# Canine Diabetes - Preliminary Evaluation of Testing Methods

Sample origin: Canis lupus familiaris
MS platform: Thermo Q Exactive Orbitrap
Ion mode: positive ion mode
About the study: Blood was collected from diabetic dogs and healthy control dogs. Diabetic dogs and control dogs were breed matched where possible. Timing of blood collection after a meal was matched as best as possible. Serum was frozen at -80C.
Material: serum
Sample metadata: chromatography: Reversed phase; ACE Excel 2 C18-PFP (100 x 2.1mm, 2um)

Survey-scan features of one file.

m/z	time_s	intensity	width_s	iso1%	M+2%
184.0587	507	2.8e5	3	-	-
146.0597	507	2.4e5	3	-	-
174.0546	507	2.3e5	4	-	-
133.0647	507	2.3e5	3	-	-
164.5432	507	2.0e5	3	-	-
285.0569	507	2.0e5	3	-	-
151.0185	507	1.8e5	3	-	-
153.5779	507	1.4e5	3	-	-
165.5417	507	1.3e5	3	-	-
212.1253	507	1.2e5	12	-	-
353.1563	507	9.9e4	5	-	-
182.1286	508	2.5e5	4	-	-
357.2349	508	1.7e5	3	-	-
73.5316	508	1.2e5	5	-	-
189.1144	509	8.8e5	4	-	-
195.5430	509	8.5e5	3	19	-
190.1226	509	6.4e5	3	13	-
216.0562	509	4.6e5	3	-	-
317.1487	509	3.9e5	2	-	-
254.0471	509	3.9e5	4	-	-
204.5482	509	3.3e5	3	-	-
207.1587	509	2.3e5	9	14	-
229.1406	509	2.1e5	9	-	-
188.1067	509	1.7e5	4	-	-
149.0595	509	8.8e4	5	-	-
211.0962	510	2.1e5	4	-	-
77.9985	510	1.5e5	11	-	-
459.2553	510	1.5e5	3	-	-
129.0075	511	7.0e5	3	-	-
132.0290	511	6.1e5	3	-	-
116.0341	511	5.9e5	3	-	-
127.5259	511	4.8e5	3	-	-
88.0393	511	4.7e5	3	-	-
150.0225	511	4.6e5	3	-	-
160.0237	511	4.0e5	3	-	-
170.0339	511	3.7e5	3	-	-
313.0700	511	2.6e5	3	-	-
213.0176	511	2.4e5	3	-	-
318.0487	511	1.6e5	3	-	-
306.1903	511	1.4e5	3	-	-
257.0075	511	1.3e5	3	-	-
151.5171	511	1.2e5	2	-	-
278.1592	511	1.1e5	3	-	-
139.0750	511	1.1e5	17	-	-
141.5320	511	1.1e5	3	-	-
329.1563	511	1.0e5	4	-	-
82.0221	512	5.5e5	7	-	-
283.1145	512	3.7e5	4	-	-
83.5169	512	1.9e5	9	-	-
363.2367	512	1.6e5	5	-	-
341.1562	512	1.2e5	10	-	-
186.1118	512	1.2e5	3	-	-
302.1127	512	6.2e5	3	-	-
285.1305	512	1.1e5	4	-	-
430.3000	512	1.1e5	5	22	-
123.0449	512	9.1e4	24	-	-
148.0516	513	8.0e5	4	-	-
139.0177	513	7.5e5	283	-	-
157.0857	513	3.4e5	4	-	-
168.5648	513	1.7e5	4	-	-
254.0695	513	8.9e4	4	-	-
82.5371	514	4.0e5	51	-	-
148.5533	514	1.0e5	4	-	-
213.1114	514	9.8e4	5	-	-
82.0220	515	5.4e5	3	-	-
79.0178	515	3.0e5	3	-	-
142.1225	515	1.2e5	4	-	-
90.5483	515	1.0e5	29	-	-
258.1693	515	9.3e4	3	-	-
103.0314	516	4.2e5	141	-	-
83.5168	516	1.9e5	5	-	-
313.1613	516	1.4e5	4	-	-
73.5316	516	1.4e5	3	-	-
168.0651	516	1.3e5	3	-	-
295.1146	516	1.2e5	3	-	-
144.5361	516	9.7e4	2	-	-
416.2269	516	9.4e4	2	-	-
90.5067	517	1.7e5	14	-	-
271.1144	519	4.5e5	3	-	-
356.2633	519	1.0e5	9	-	-
255.9433	519	9.2e4	101	-	-
361.2185	519	8.4e4	7	-	-
194.0807	520	2.4e5	3	-	-
83.5168	520	2.1e5	9	-	-
189.0646	521	9.7e5	3	8	-
139.0516	521	6.2e5	3	-	-
283.1144	521	1.8e5	3	-	-
164.5582	521	1.6e5	3	-	-
235.1070	522	2.7e5	3	-	-
95.0438	522	2.2e5	9	-	-
73.5316	522	1.3e5	14	-	-
363.2366	523	6.4e5	5	17	-
221.6086	523	2.9e5	4	23	-
134.0598	523	1.6e5	3	-	-
201.0956	523	1.2e5	4	-	-
385.2189	523	8.8e4	6	-	-
241.1041	523	1.7e5	3	-	-
90.5066	523	1.6e5	3	-	-
430.1060	523	1.4e5	3	-	-
285.1303	523	1.0e5	5	-	-
